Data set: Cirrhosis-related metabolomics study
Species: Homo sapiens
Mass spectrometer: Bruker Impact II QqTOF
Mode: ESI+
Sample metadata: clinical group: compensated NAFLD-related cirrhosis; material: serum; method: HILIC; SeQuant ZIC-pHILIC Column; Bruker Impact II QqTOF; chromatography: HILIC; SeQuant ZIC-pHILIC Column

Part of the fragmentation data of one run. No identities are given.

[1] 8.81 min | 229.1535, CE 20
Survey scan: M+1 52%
m/z	norm. int.
70.0653	511
142.0869	775
229.1548	1000

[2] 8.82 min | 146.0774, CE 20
m/z	norm. int.
67.0418	25
72.0811	36
82.0654	635
83.0688	31
100.0761	1000
101.0794	56
128.0720	20

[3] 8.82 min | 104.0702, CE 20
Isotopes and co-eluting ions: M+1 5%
m/z	norm. int.
104.0711	1000

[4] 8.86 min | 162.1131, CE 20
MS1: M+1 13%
m/z	norm. int.
103.0547	291
114.1275	116
120.0818	1000
162.1140	628

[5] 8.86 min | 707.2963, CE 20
m/z	norm. int.
120.0813	165
177.0883	319
184.0744	1000
185.0765	172
324.1561	140
698.7906	337
699.2902	283
699.7889	181
704.5781	505
705.5839	279

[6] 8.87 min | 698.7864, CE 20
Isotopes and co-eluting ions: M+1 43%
m/z	norm. int.
184.0744	1000

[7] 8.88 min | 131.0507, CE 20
m/z	norm. int.
103.0542	1000

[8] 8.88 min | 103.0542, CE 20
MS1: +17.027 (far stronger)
m/z	norm. int.
77.0385	490
103.0544	1000

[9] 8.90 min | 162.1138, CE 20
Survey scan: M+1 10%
m/z	norm. int.
93.0702	39
102.0916	51
103.0547	264
120.0817	1000
162.1135	706

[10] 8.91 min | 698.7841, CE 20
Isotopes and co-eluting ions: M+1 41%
m/z	norm. int.
177.0872	105
184.0738	1000
698.7921	89

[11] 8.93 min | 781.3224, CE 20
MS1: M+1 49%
m/z	norm. int.
120.0807	122
166.0882	573
177.0874	161
184.0736	1000
698.7892	173
699.2914	108

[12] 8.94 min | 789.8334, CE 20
m/z	norm. int.
120.0814	251
166.0870	1000
167.0905	158
177.0889	187
184.0735	427
698.7869	370
699.2886	305
699.7922	127
786.6074	214
787.6038	589

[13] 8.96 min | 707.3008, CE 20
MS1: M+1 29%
m/z	norm. int.
120.0817	441
177.0880	750
184.0744	700
185.0776	98
324.1560	228
325.1585	78
611.2535	92
654.2712	93
654.7721	79
698.7890	1000
699.2913	769
699.7955	361
700.2945	107
704.5814	342
705.5834	195

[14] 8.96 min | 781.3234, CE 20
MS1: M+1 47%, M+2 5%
m/z	norm. int.
116.0718	121
120.0820	208
166.0874	858
167.0911	115
177.0880	142
184.0742	1000
698.7894	366
699.2900	161
699.7993	94

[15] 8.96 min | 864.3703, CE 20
m/z	norm. int.
120.0818	107
166.0872	1000
167.0909	111
177.0872	125
324.1546	44
654.2632	47
698.7899	233
699.2908	181
699.7963	76
781.3287	126
781.8264	122
782.3375	60

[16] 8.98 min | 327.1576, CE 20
m/z	norm. int.
90.0911	14
116.0712	22
120.0812	24
166.0881	21
212.0954	1000
213.0986	81
214.0917	56

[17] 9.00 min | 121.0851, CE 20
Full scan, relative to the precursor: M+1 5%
m/z	norm. int.
77.0387	222
91.0544	333
92.0580	25
93.0699	171
95.0493	201
102.0470	32
103.0546	1000
104.0583	85
105.0452	321
106.0489	23
118.0653	51
119.0730	25
121.0850	127

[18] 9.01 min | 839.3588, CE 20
m/z	norm. int.
70.0655	42
116.0715	1000
117.0739	55
166.0876	72
281.1475	15
756.3223	21

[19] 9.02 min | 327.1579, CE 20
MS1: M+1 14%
m/z	norm. int.
90.0918	14
116.0705	18
212.0954	1000
213.0985	79
214.0926	37

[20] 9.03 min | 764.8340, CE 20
m/z	norm. int.
70.0653	35
116.0712	1000
117.0736	62
184.0741	43
761.5897	26
762.5960	37

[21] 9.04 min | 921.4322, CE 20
m/z	norm. int.
116.0709	647
921.4304	1000

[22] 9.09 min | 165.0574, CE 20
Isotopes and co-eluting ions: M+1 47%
m/z	norm. int.
79.0546	31
91.0544	23
93.0704	44
103.0547	248
104.0580	29
105.0455	12
107.0496	29
120.0816	1000
121.0851	81
131.0506	18

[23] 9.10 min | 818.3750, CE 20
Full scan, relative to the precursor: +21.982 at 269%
m/z	norm. int.
70.0655	70
116.0714	1000
117.0750	160
212.0959	65

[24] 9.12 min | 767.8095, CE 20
m/z	norm. int.
70.0654	40
116.0715	1000
117.0751	78
184.0746	27
699.2878	17

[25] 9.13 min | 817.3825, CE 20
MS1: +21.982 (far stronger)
m/z	norm. int.
70.0652	38
116.0716	1000
117.0746	101
118.0773	14
184.0745	22
212.0959	15
231.1352	29

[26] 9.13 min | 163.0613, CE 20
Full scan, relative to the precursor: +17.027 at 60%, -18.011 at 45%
m/z	norm. int.
79.0545	40
91.0546	29
93.0703	41
103.0546	270
105.0452	19
107.0499	30
120.0816	1000
131.0499	17

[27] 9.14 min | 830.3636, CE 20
m/z	norm. int.
116.0708	478
148.0976	1000

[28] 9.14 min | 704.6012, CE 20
m/z	norm. int.
72.0806	18
90.0554	32
120.0817	383
121.0840	32
177.0881	531
184.0743	839
185.0782	64
235.1096	41
240.1351	25
324.1559	143
325.1588	24
382.1750	37
497.2030	39
528.2499	27
537.2138	34
537.7123	21
610.7491	59
611.2443	47
645.7583	19
654.2637	107
654.7631	70
655.2693	22
657.2875	29
689.7811	39
690.2922	30
690.7863	21
698.7892	1000
699.2914	652
699.7918	224
700.2955	36
701.5594	22
702.5629	28

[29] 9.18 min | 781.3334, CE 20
m/z	norm. int.
116.0714	89
120.0807	97
148.0978	304
150.0593	437
166.0870	477
177.0882	92
184.0740	1000
185.0786	78
698.7908	134
699.2898	204

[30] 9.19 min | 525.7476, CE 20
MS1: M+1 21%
m/z	norm. int.
104.1074	812
116.0718	240
184.0740	1000
523.3594	387

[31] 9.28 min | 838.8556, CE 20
m/z	norm. int.
86.0965	31
104.0535	58
116.0706	40
130.0871	238
132.1032	185
133.0329	74
148.0981	81
150.0595	1000
151.0628	56
152.0556	61
177.0877	115
324.1563	59
654.2637	67
654.7617	35
698.7887	239
699.2885	213
699.7890	73
700.3032	30
764.3352	79
764.8409	68

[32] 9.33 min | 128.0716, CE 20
m/z	norm. int.
84.0809	1000
85.0841	35
86.0966	82

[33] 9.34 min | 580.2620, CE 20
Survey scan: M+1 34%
m/z	norm. int.
120.0818	314
302.0982	294
403.1624	178
580.2640	1000

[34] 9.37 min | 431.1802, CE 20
m/z	norm. int.
94.0656	260
132.1035	67
136.0768	141
192.0658	455
209.0926	1000
210.0945	99
212.0951	226

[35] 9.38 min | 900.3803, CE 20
m/z	norm. int.
900.3762	1000

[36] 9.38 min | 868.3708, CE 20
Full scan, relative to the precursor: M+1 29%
m/z	norm. int.
209.0923	1000

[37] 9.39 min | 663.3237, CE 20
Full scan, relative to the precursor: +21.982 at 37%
m/z	norm. int.
86.0966	146
132.1034	1000

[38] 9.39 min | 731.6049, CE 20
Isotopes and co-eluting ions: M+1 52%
m/z	norm. int.
184.0735	1000
185.0779	92
729.5879	195
731.6028	221

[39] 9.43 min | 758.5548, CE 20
m/z	norm. int.
184.0740	1000
185.0768	56
698.7862	17
699.2879	14
756.5563	38

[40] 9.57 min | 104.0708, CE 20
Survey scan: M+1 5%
m/z	norm. int.
102.1280	1000
